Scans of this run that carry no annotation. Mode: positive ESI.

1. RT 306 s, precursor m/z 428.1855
s (> 50 %): m/z 341.132, 364.145
m (10–50 %): m/z 323.121, 359.143, 365.147, 136.921, 254.245, 346.143, 343.131, 382.158, 377.147, 306.110, 324.121, 305.108, 190.953, 154.931, 298.285
w (≤ 10 %): m/z 400.186, 400.158, 342.164, 226.173, 325.126, 225.111, 208.783, 382.226, 385.138, 138.911, 307.104, 426.316, 188.054, 339.057, 115.068, 411.274, 104.067, 366.133, 243.165

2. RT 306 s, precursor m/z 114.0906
s (> 50 %): m/z 114.090
m (10–50 %): m/z 82.538, 97.069, 100.940
w (≤ 10 %): m/z 83.208

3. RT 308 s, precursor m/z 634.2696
s (> 50 %): m/z 292.886, 593.249, 425.051
m (10–50 %): m/z 443.077, 133.086, 345.199, 613.272, 611.260, 256.871, 366.200, 542.376, 594.252, 632.252, 281.931, 165.074, 289.304, 347.179, 631.419, 180.017, 223.091, 420.129, 274.882, 85.059, 414.153, 595.236, 143.108, 209.114, 421.206, 596.331, 464.160, 177.131, 267.175, 311.111, 312.133, 631.267, 569.321

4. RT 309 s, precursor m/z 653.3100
s (> 50 %): m/z 323.117, 177.946, 305.106, 341.133, 364.148
m (10–50 %): m/z 195.958, 439.102, 421.087, 177.118, 359.142, 366.943, 651.389, 382.158, 527.337, 133.086, 293.924, 421.141, 651.342, 356.154, 439.149, 509.314, 189.133, 240.194, 342.124, 634.206, 650.447, 467.081, 172.947, 200.125, 324.124, 333.169, 564.744, 154.933, 645.361, 178.950, 288.915

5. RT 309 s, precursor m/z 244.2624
s (> 50 %): m/z 244.263
m (10–50 %): m/z 93.882, 107.041, 207.142, 153.129
w (≤ 10 %): m/z 199.177, 135.116, 227.162, 197.109, 93.070, 97.104, 143.101, 145.134, 209.186, 221.078, 203.140, 220.874, 110.053

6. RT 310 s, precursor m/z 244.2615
s (> 50 %): m/z 244.263
m (10–50 %): m/z 224.199, 151.117, 139.111, 183.988, 183.144, 95.087, 85.063, 193.095, 207.132, 225.147, 170.049

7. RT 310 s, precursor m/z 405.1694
s (> 50 %): m/z 341.132, 364.149, 121.037
m (10–50 %): m/z 136.920, 377.146, 389.246, 400.126, 382.125, 397.135, 212.231, 403.281, 202.058, 395.107, 85.100, 270.236, 117.957, 399.105, 213.925, 171.125, 186.094, 195.929, 195.960, 202.109, 215.968, 359.144, 155.141, 355.287, 382.161, 188.098, 241.145, 187.127, 195.125, 193.912, 319.682, 401.144, 365.150

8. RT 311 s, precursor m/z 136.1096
s (> 50 %): m/z 136.112
m (10–50 %): m/z 117.073, 121.088
w (≤ 10 %): m/z 118.947, 117.957

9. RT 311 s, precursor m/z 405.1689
s (> 50 %): m/z 364.143, 341.131, 172.939, 113.962
m (10–50 %): m/z 213.930, 305.108, 389.246, 226.215, 121.038, 306.059, 97.104, 383.162, 293.868, 365.161, 402.136, 251.189, 246.146, 154.933, 324.081, 367.969, 287.165, 179.059, 340.169, 321.139, 175.040, 265.156, 205.191, 223.109, 300.151, 323.119, 403.256, 382.163, 199.070, 155.146, 227.189, 260.131

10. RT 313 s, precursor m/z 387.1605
s (> 50 %): m/z 341.130
m (10–50 %): m/z 154.932, 359.142, 364.146, 323.118, 136.920, 254.249, 179.977, 305.109, 305.135, 116.069, 371.317, 385.315, 284.256, 342.138
w (≤ 10 %): m/z 371.254, 315.306, 319.091, 379.752, 187.114, 190.949, 174.969, 197.988, 209.115, 174.942, 145.046, 172.946, 186.083, 346.178, 367.153, 147.112, 324.128, 346.150, 347.125, 107.084, 255.246

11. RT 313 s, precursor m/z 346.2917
s (> 50 %): m/z 227.199, 346.295, 228.203
m (10–50 %): m/z 226.213, 163.004, 199.167, 129.055, 111.043, 291.210, 341.134, 309.208, 241.234, 327.211, 310.202, 163.146, 83.043, 136.924, 141.134, 160.121, 127.035, 227.147, 227.258, 306.111, 218.134, 328.223, 227.231, 277.216, 297.225, 299.259, 259.134, 289.152, 323.121, 144.991, 145.103, 164.995, 229.218

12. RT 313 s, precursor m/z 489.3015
s (> 50 %): m/z 489.304
m (10–50 %): m/z 487.316
w (≤ 10 %): m/z 155.094, 257.135, 301.152, 137.057, 392.209, 441.387, 352.779, 487.225, 119.090, 156.104, 213.934, 292.216, 440.351, 149.137, 249.112, 365.180, 413.288, 241.160, 357.128, 281.230, 455.349, 375.880, 446.251, 125.091, 356.181, 123.085, 239.202, 487.177, 383.243, 470.278, 341.731, 346.193, 463.265, 457.257

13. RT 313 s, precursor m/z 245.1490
s (> 50 %): m/z 245.152
m (10–50 %): m/z 163.170, 203.141, 155.136, 224.106, 97.106, 191.060, 203.061, 151.031, 202.995, 173.008, 231.096, 227.171
w (≤ 10 %): m/z 241.998

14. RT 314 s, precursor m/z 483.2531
s (> 50 %): m/z 483.254
m (10–50 %): m/z 481.307, 239.118, 304.267, 267.118, 463.235, 480.268, 211.119, 177.123, 170.104, 438.198, 137.132, 384.685, 135.116, 305.283, 199.172, 226.212, 371.651, 129.055, 206.121, 239.140, 403.193, 276.160, 438.119, 132.080, 351.188, 404.770, 419.126, 421.219
w (≤ 10 %): m/z 241.104, 122.104, 213.050, 362.269, 212.098, 253.120, 341.197

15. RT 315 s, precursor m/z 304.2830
s (> 50 %): m/z 304.280
m (10–50 %): m/z 287.283, 242.246, 268.268, 249.043, 257.270, 125.082, 230.277, 256.268, 256.242, 269.258, 248.233, 100.072, 113.063, 136.917, 167.008, 154.930, 189.131, 230.250, 209.137, 286.268, 165.161, 269.098
w (≤ 10 %): m/z 127.044, 157.098, 164.824, 221.116

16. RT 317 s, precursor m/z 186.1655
s (> 50 %): m/z 186.166
m (10–50 %): m/z 128.106, 142.122
w (≤ 10 %): m/z 115.966, 122.084, 145.956, 143.127, 154.122, 129.101, 170.153, 118.969, 156.144, 161.965, 105.069, 127.975, 139.974, 155.126, 184.169, 143.955, 168.139, 131.975, 85.024, 130.020, 96.893

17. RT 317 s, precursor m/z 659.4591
s (> 50 %): m/z 393.309
m (10–50 %): m/z 394.311, 268.264, 335.301
w (≤ 10 %): m/z 290.245, 371.321, 657.395, 395.311, 233.797, 657.319, 420.745, 608.858, 158.088, 303.194, 392.927, 332.337, 618.442, 117.092, 126.053, 264.233, 656.282, 265.189, 269.267, 225.097, 367.159, 230.244, 656.879, 657.956, 181.127, 623.337, 647.456, 227.133, 343.127, 291.243, 355.156, 396.321

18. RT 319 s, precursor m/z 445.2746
s (> 50 %): m/z 445.280
w (≤ 10 %): m/z 402.116, 361.127, 379.141, 195.962, 257.145, 230.246, 382.113, 160.963, 381.144, 239.123, 380.143, 405.171, 443.259, 282.133, 349.686, 157.033, 213.967, 111.046, 361.095, 363.068, 155.005, 228.869, 240.141, 227.115, 271.156, 275.154, 199.062, 270.206, 406.125, 197.912, 213.934, 420.100, 125.100, 254.246, 193.912

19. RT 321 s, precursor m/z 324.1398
s (> 50 %): m/z 324.140, 155.027
m (10–50 %): m/z 183.176, 142.939, 165.174, 207.148, 305.190, 109.098, 208.080, 133.091, 263.112, 285.182, 277.136, 312.155, 259.166, 139.069, 151.077, 279.105, 184.177, 214.103, 136.920, 160.108, 227.933, 266.204, 124.123, 212.087, 154.936, 117.843, 152.073, 235.077, 295.159, 269.053, 304.012, 147.083, 285.129, 322.139

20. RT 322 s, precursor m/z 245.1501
s (> 50 %): m/z 245.150
m (10–50 %): m/z 227.200, 203.139, 214.140, 223.154, 226.217
w (≤ 10 %): m/z 204.140, 107.082, 219.961, 95.087, 144.077, 183.176, 109.101, 153.091, 228.211, 85.098, 184.123, 234.918, 220.871, 236.079, 96.085, 191.024, 208.180, 206.207, 238.971, 213.105

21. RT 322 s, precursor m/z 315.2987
s (> 50 %): m/z 254.247, 315.301
m (10–50 %): m/z 255.249
w (≤ 10 %): m/z 299.277, 298.279, 252.149, 297.254, 95.081, 257.138, 195.131, 278.248, 149.057, 130.070, 149.127, 247.237, 124.112, 106.052, 202.112, 256.255, 256.070, 113.097, 88.073, 189.191, 255.157, 263.206, 281.200, 219.044, 297.293, 245.154, 257.193, 255.283, 296.223, 281.243, 300.162

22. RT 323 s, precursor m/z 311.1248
s (> 50 %): m/z 311.129, 85.100, 113.132, 142.941, 309.203
m (10–50 %): m/z 294.223, 99.114, 222.088, 161.021, 290.154, 292.226, 99.079, 86.102, 309.162, 163.155, 292.199, 97.104, 265.208, 309.120, 309.257, 127.145, 143.008, 193.126, 172.168, 91.051, 300.221, 107.049, 169.205, 195.136, 277.223, 100.122, 159.000, 276.200, 141.958, 128.148, 239.131

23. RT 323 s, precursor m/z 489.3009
s (> 50 %): m/z 489.301
m (10–50 %): m/z 355.151, 429.211, 185.134, 473.260, 437.179, 187.149, 221.138, 231.253, 426.172, 247.106, 140.063, 244.223, 327.241, 333.263, 409.203, 487.292, 107.080, 227.195, 321.210, 260.182, 363.144
w (≤ 10 %): m/z 197.020, 213.215, 227.129, 266.210, 384.163, 469.320, 465.306, 385.150, 211.148, 361.247, 267.218, 326.212, 404.118, 177.107

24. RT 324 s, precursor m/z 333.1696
s (> 50 %): m/z 253.214
m (10–50 %): m/z 254.217
w (≤ 10 %): m/z 253.257, 255.210, 161.125, 171.134, 260.237, 162.132, 192.068, 178.158, 201.125, 261.150, 293.684, 274.206, 331.203, 295.276, 163.142, 270.269, 317.212, 255.730, 313.242, 226.218, 231.205, 249.068, 255.822, 183.138, 209.063, 316.208, 331.112

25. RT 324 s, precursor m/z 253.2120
s (> 50 %): m/z 253.215
m (10–50 %): m/z 212.168, 162.005, 237.190, 98.103, 109.099, 219.206, 157.103, 201.168, 181.127
w (≤ 10 %): m/z 192.143, 210.172, 213.105, 200.136

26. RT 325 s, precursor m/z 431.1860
s (> 50 %): m/z 367.147
m (10–50 %): m/z 349.135, 385.156, 287.188, 368.148, 261.171, 243.160, 269.173, 225.149, 223.139
w (≤ 10 %): m/z 358.139, 244.167, 349.290, 386.160, 350.140, 239.134, 390.157, 259.153, 351.124, 376.146, 369.157, 116.071, 133.107, 279.180, 95.081, 352.145, 376.192, 209.941, 373.238, 260.150, 428.187, 109.103, 357.211, 366.993, 241.146, 397.651

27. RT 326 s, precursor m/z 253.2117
s (> 50 %): m/z 253.214
m (10–50 %): m/z 235.202, 95.085, 236.210, 224.196, 180.105, 235.177, 208.126

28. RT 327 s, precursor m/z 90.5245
s (> 50 %): m/z 88.022
m (10–50 %): m/z 79.013, 88.005

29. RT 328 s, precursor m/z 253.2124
s (> 50 %): m/z 253.213
m (10–50 %): m/z 114.090, 217.192, 235.201, 123.076, 124.871, 141.068, 195.103
w (≤ 10 %): m/z 197.109

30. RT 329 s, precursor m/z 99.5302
s (> 50 %): m/z 97.030, 79.014, 96.009

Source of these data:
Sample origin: Homo sapiens
Acquired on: maXis
Time: 4 months after first collection (Time2)
Extract: ethanol-water (1:1)
Method: maXis Impact, ESI positive
Material: hand skin swab
Dataset: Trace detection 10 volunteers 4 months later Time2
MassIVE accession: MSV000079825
